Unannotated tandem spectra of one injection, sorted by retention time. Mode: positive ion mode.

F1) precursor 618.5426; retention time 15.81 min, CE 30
- ABUNDANT (20-100%): 81.0700	210.7722	247.1342	427.9273

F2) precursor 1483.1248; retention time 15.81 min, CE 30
- ABUNDANT (20-100%): 164.0078	363.2891	589.5568
- LESS ABUNDANT (5-20%): 290.1320	345.0590	363.1913	605.5468	725.5184	1335.3169

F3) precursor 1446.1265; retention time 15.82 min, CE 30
- ABUNDANT (20-100%): 339.2891	589.5547
- LESS ABUNDANT (5-20%): 184.0728	378.2764	590.5599
- LOW ABUNDANCE (0-5%): 225.7666	612.6027	695.5663	1251.6044

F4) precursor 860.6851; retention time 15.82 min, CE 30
- ABUNDANT (20-100%): 184.0730
- LESS ABUNDANT (5-20%): 275.1973	605.5509	802.6329

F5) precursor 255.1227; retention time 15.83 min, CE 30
- ABUNDANT (20-100%): 111.0446	121.1010	158.1677	172.9988

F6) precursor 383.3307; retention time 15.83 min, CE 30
- ABUNDANT (20-100%): 109.7386	383.3295
- LESS ABUNDANT (5-20%): 66.4960	88.1117	96.5617	115.6856	165.8134

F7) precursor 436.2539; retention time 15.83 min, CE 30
- ABUNDANT (20-100%): 149.0231
- LESS ABUNDANT (5-20%): 51.4967	71.0852	86.2993	141.2867	167.0337

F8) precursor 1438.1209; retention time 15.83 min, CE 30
- ABUNDANT (20-100%): 467.5613	551.5394	552.5422	605.5518	606.5579	802.0791
- LESS ABUNDANT (5-20%): 196.8182	487.1180

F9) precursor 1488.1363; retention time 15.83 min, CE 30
- ABUNDANT (20-100%): 184.0742	339.2886	605.5519
- LESS ABUNDANT (5-20%): 178.1346	404.2917	419.0621	480.4120	481.2181	631.5724

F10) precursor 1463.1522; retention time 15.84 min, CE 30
- ABUNDANT (20-100%): 339.2880	340.2941	577.5577	605.5503	606.5534	607.5559
- LESS ABUNDANT (5-20%): 223.8409	378.2746	698.3956	1408.0321

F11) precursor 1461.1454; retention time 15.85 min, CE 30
- ABUNDANT (20-100%): 339.2890	605.5499
- LESS ABUNDANT (5-20%): 378.2744	606.5546
- LOW ABUNDANCE (0-5%): 590.5609

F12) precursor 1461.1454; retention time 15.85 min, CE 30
- ABUNDANT (20-100%): 339.2895	605.5510
- LESS ABUNDANT (5-20%): 184.0740	378.2757	589.5576	590.5579	1453.6652
- LOW ABUNDANCE (0-5%): 269.1418

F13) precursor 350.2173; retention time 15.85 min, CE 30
- ABUNDANT (20-100%): 67.9958	80.3112	193.5252	229.6138

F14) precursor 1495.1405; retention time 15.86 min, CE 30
- ABUNDANT (20-100%): 184.0728	605.5521	606.5560	607.5574	608.5623	799.3645
- LESS ABUNDANT (5-20%): 509.7507	634.6544	708.2211

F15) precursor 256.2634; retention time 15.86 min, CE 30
- ABUNDANT (20-100%): 256.2628
- LESS ABUNDANT (5-20%): 65.0728	79.9391	101.1436	118.6528	128.7364

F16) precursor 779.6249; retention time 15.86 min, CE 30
- ABUNDANT (20-100%): 184.0731	185.0762	186.0781
- LESS ABUNDANT (5-20%): 187.0809
- LOW ABUNDANCE (0-5%): 363.2892

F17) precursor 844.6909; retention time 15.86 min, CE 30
- ABUNDANT (20-100%): 102.1272	184.0738	596.4536	605.5511	770.0963	789.1912

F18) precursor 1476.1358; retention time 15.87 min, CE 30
- ABUNDANT (20-100%): 589.5549	605.5511
- LESS ABUNDANT (5-20%): 324.3136	606.5593

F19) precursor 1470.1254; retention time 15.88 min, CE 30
- ABUNDANT (20-100%): 339.2892	363.2897	392.2902
- LESS ABUNDANT (5-20%): 266.8135	307.3030	313.0687	325.2737	364.2942	378.2768	575.5492

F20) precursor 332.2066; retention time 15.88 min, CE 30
- ABUNDANT (20-100%): 94.6576	109.1015	116.2416	150.7943

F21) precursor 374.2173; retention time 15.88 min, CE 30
- ABUNDANT (20-100%): 62.4410	69.3581	88.1120	100.2341	123.3068	229.4318	231.9081

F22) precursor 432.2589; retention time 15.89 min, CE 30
- ABUNDANT (20-100%): 53.0313	60.9268	62.9988	88.1117	128.9106	142.9647	413.9524

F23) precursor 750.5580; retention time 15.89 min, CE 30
- ABUNDANT (20-100%): 88.1120	608.5637
- LESS ABUNDANT (5-20%): 185.8961	607.5560	609.5600

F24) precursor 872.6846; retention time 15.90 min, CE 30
- ABUNDANT (20-100%): 184.0731
- LESS ABUNDANT (5-20%): 814.6283

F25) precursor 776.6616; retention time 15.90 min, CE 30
- ABUNDANT (20-100%): 184.0733
- LESS ABUNDANT (5-20%): 185.0765	186.0778

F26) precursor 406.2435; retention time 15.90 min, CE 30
- ABUNDANT (20-100%): 88.1117	148.0007	365.8251	397.2929

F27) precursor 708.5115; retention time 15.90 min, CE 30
- ABUNDANT (20-100%): 428.2028	439.2131	495.2664	551.3286	604.2894	607.3915	663.4527
- LESS ABUNDANT (5-20%): 187.9184	208.7940

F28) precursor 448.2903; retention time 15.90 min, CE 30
- ABUNDANT (20-100%): 88.1121	111.8462	146.0023	310.8339

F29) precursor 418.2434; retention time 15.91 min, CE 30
- ABUNDANT (20-100%): 50.4076	72.0567	170.8894	285.2991	336.6273

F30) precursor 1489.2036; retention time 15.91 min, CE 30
- ABUNDANT (20-100%): 184.0731
- LOW ABUNDANCE (0-5%): 184.0522

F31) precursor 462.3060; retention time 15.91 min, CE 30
- ABUNDANT (20-100%): 88.1119	94.0042	147.1566	163.0638	176.9532	249.9097	249.9440	278.9013	298.2321

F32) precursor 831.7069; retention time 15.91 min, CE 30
- ABUNDANT (20-100%): 184.0730

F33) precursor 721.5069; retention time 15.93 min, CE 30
- ABUNDANT (20-100%): 129.6423	130.1533	135.3036	142.4046	146.6083	148.9857	149.4703	351.3214

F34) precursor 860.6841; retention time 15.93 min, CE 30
- ABUNDANT (20-100%): 184.0737
- LESS ABUNDANT (5-20%): 223.6481	229.3904	385.8987

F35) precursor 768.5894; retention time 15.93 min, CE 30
- ABUNDANT (20-100%): 85.1011	120.9661	156.0015	164.0086	628.5543

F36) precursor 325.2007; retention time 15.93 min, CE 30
- ABUNDANT (20-100%): 51.8397	81.5634	88.5328	92.1098	142.8669	165.7791	173.8276

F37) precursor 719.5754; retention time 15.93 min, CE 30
- ABUNDANT (20-100%): 85.1011	89.9095	127.1328	188.9357	266.1353	326.2792	327.2829	347.3460	578.5535

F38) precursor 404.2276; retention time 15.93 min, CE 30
- ABUNDANT (20-100%): 63.0493	82.8683	88.1123	267.7263

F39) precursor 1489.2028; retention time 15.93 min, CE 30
- ABUNDANT (20-100%): 184.0731
- LESS ABUNDANT (5-20%): 185.0770	605.5518

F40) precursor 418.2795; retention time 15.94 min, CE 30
- ABUNDANT (20-100%): 52.1457	63.7783	63.7824	71.7430	85.5221	88.1117	147.5935	181.1657	219.4656

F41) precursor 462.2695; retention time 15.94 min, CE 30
- ABUNDANT (20-100%): 50.6252	60.3321	88.1126	245.4190	256.6443	347.4866

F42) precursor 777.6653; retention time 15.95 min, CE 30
- ABUNDANT (20-100%): 184.0732	185.0766
- LESS ABUNDANT (5-20%): 186.0779

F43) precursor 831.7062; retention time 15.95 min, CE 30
- ABUNDANT (20-100%): 184.0735	185.0773
- LESS ABUNDANT (5-20%): 138.0228	318.0268	360.4353	362.7762

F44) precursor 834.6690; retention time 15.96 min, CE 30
- ABUNDANT (20-100%): 184.0736
- LESS ABUNDANT (5-20%): 102.0906	188.0357	312.7695	722.5054

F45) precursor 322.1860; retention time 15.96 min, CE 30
- ABUNDANT (20-100%): 50.1326	51.1877	111.0800	171.5643	241.5324

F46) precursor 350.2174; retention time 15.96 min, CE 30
- ABUNDANT (20-100%): 56.3250	64.0702	70.0990	94.0260	98.4569	229.6734

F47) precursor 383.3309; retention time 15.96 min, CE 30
- ABUNDANT (20-100%): 137.0568	383.3318
- LESS ABUNDANT (5-20%): 57.9799	79.0253

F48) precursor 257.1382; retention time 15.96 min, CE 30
- ABUNDANT (20-100%): 70.9543	136.8579

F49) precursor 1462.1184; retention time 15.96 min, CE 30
- ABUNDANT (20-100%): 184.0742	219.9883	244.1280	605.5513	1372.8401

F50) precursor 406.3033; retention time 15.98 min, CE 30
- ABUNDANT (20-100%): 90.8898	102.1276	397.3008	397.7972	406.3048

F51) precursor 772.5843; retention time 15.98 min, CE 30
- ABUNDANT (20-100%): 184.0734

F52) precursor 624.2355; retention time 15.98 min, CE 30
- ABUNDANT (20-100%): 107.6575	221.0850	225.0446	268.1892

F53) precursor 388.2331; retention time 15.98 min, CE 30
- ABUNDANT (20-100%): 62.9172	76.9645	85.0655	88.1121

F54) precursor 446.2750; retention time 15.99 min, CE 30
- ABUNDANT (20-100%): 67.6858	69.2313	69.3088	88.1118	94.9958	151.8455

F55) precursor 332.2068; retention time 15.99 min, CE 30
- ABUNDANT (20-100%): 71.3912	75.6966	88.1449	123.6129	151.2882	169.0854	285.7366

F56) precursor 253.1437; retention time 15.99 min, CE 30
- ABUNDANT (20-100%): 103.5525	123.0816	146.7092	169.8892

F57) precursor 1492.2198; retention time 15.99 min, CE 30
- ABUNDANT (20-100%): 184.0735	612.5720	736.5674
- LESS ABUNDANT (5-20%): 178.1323	605.5627	795.6348	864.8430

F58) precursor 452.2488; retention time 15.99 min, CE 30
- ABUNDANT (20-100%): 89.0593	131.8423	133.0863	232.1164	239.1499	261.0739	419.4832

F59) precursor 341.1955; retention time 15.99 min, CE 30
- ABUNDANT (20-100%): 55.9424	68.5177	73.5988	113.8738	189.8152

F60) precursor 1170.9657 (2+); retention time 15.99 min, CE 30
- ABUNDANT (20-100%): 184.0734	736.5615	795.6247
- LESS ABUNDANT (5-20%): 164.5416	613.5731	737.5674	1075.1442	1211.5063

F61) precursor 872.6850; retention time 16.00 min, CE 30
- ABUNDANT (20-100%): 184.0732
- LESS ABUNDANT (5-20%): 95.6898	220.3855	814.6370

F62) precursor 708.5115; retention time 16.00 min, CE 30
- ABUNDANT (20-100%): 495.2653	551.3288	607.3932	663.4462
- LESS ABUNDANT (5-20%): 94.8607	259.7481	439.2044	496.2668	552.3364	608.4007

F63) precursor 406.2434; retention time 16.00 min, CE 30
- ABUNDANT (20-100%): 59.2233	89.6024	129.5239	171.2893	180.1289	226.2823	397.2997

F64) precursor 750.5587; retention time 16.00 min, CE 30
- ABUNDANT (20-100%): 88.1119

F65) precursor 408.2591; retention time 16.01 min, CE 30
- ABUNDANT (20-100%): 82.7870	97.0649	266.8412	365.2170

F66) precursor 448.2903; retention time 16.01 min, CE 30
- ABUNDANT (20-100%): 50.3739	59.0604	88.1119	210.5052	210.9956	242.6637	358.6320

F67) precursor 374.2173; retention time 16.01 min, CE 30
- ABUNDANT (20-100%): 59.0604	65.9115	88.1121	104.9911

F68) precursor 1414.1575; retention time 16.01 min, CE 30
- ABUNDANT (20-100%): 216.3785	632.6786

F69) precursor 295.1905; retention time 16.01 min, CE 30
- ABUNDANT (20-100%): 59.8857	105.6950	113.4103	117.9838	194.5976	234.3344	258.5159	272.8329

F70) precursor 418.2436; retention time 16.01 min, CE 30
- ABUNDANT (20-100%): 88.1121	104.5510	174.4481	191.7131	248.4185

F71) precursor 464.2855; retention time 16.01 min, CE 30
- ABUNDANT (20-100%): 74.0964	85.0658	88.1121	153.1660

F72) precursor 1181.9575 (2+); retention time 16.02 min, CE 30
- ABUNDANT (20-100%): 184.0731	194.0623	314.1837	424.6504	612.5690	736.5652	795.6451

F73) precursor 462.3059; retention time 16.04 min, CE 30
- ABUNDANT (20-100%): 57.1976	59.0603	88.1119	102.1280	118.6903	227.4259

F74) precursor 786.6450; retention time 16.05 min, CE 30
- ABUNDANT (20-100%): 184.0732	238.2526	250.2528	588.5711
- LESS ABUNDANT (5-20%): 268.2633	576.5709	606.5819
- LOW ABUNDANCE (0-5%): 356.3522	590.5859

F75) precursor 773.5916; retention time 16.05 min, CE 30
- ABUNDANT (20-100%): 184.0734

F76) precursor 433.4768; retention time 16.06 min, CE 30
- ABUNDANT (20-100%): 57.0699	59.0605	69.0698	71.0853	83.0853	85.1010	88.1120	97.1006	111.1167

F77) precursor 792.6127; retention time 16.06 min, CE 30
- ABUNDANT (20-100%): 184.0731
- LESS ABUNDANT (5-20%): 175.1764	193.7780	614.2198

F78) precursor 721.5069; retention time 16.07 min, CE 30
- ABUNDANT (20-100%): 85.1011	89.1148	259.2901	362.0654	379.6870	579.5660	580.5662

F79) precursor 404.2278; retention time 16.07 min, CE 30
- ABUNDANT (20-100%): 88.1119	97.0649	107.0857	117.0799	146.0828	155.9864	204.2274

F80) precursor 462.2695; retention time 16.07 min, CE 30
- ABUNDANT (20-100%): 54.9942	57.0699	83.0854	88.1117	97.0648	97.1008	103.0230	111.1172	125.1322

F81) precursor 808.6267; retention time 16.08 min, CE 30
- ABUNDANT (20-100%): 808.6265
- LOW ABUNDANCE (0-5%): 89.9590	140.0677	184.0729	185.0769

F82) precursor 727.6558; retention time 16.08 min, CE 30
- ABUNDANT (20-100%): 162.5651	165.7746	212.6532	337.2754	608.4448

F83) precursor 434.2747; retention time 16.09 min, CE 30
- ABUNDANT (20-100%): 53.7081	56.7377	60.7792	88.1120	97.0643	255.1958

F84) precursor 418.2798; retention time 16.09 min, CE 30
- ABUNDANT (20-100%): 56.9351	88.1120	98.0887	415.2126

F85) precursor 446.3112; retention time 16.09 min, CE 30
- ABUNDANT (20-100%): 59.0605	88.1119	101.0315	105.0545	420.4963

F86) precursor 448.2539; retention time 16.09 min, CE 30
- ABUNDANT (20-100%): 55.0271	88.1120	137.5680	145.4346	153.3137	385.3539

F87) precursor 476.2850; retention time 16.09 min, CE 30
- ABUNDANT (20-100%): 55.8125	57.9982	59.0606	68.4591	88.3741	194.2847	261.1052

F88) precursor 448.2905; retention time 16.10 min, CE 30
- ABUNDANT (20-100%): 66.0523	88.1119	179.0430	239.2974

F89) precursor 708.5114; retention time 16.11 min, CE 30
- ABUNDANT (20-100%): 495.2657	551.3271	607.3922	663.4495
- LESS ABUNDANT (5-20%): 178.9581	242.1752	318.9676	439.2025	552.3296	553.3400

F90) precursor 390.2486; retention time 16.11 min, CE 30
- ABUNDANT (20-100%): 149.0230
- LESS ABUNDANT (5-20%): 55.0231	63.9432	71.0855	167.0338	217.8508	221.7418

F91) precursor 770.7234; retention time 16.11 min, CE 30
- ABUNDANT (20-100%): 250.2527	251.2561	252.2599	590.5784
- LESS ABUNDANT (5-20%): 102.1276	238.2526	239.2555	268.2633	589.5787	592.5930

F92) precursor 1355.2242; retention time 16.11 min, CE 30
- ABUNDANT (20-100%): 173.0808	337.7053	549.6248	685.4383	1143.7252
- LESS ABUNDANT (5-20%): 155.8489	281.1920	666.4468	833.7732

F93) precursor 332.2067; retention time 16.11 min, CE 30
- ABUNDANT (20-100%): 57.6557	62.5168	72.2924	74.4125	88.1120	115.6616	117.4073	157.9086	169.0870	265.3909

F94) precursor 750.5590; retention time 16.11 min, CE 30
- ABUNDANT (20-100%): 88.1120	184.0740
- LESS ABUNDANT (5-20%): 152.0265	250.2537	605.1646

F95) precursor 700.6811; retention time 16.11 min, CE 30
- ABUNDANT (20-100%): 79.2367	174.1157	434.1389

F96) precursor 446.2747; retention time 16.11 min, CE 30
- ABUNDANT (20-100%): 51.0927	53.7796	56.4873	88.1120	102.1283	253.6661	275.6216	343.2153

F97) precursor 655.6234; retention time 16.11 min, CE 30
- ABUNDANT (20-100%): 71.1006	73.7914	75.6705	84.7611	97.5766	121.6637	122.6648	238.0043	304.5479	445.5818

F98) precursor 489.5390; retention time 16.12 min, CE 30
- ABUNDANT (20-100%): 57.0697	59.0602	83.0852	88.1121	97.1009	97.8665	111.1172	483.9695

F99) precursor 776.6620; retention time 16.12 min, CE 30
- ABUNDANT (20-100%): 184.0732

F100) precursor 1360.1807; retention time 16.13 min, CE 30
- ABUNDANT (20-100%): 691.5837
- LESS ABUNDANT (5-20%): 182.1205	255.9801	278.8279	692.5923	752.8886	1242.2609

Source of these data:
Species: Caenorhabditis elegans
Acquired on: Thermo Orbitrap ID-X Tribrid
Time: day 1 adult
Method: positive mode lipidomics, C18
Genotype: wild type
Material: whole worms (day 1 adults)
Medium: NGM plates with OP50, 51 mM NaCl
Sample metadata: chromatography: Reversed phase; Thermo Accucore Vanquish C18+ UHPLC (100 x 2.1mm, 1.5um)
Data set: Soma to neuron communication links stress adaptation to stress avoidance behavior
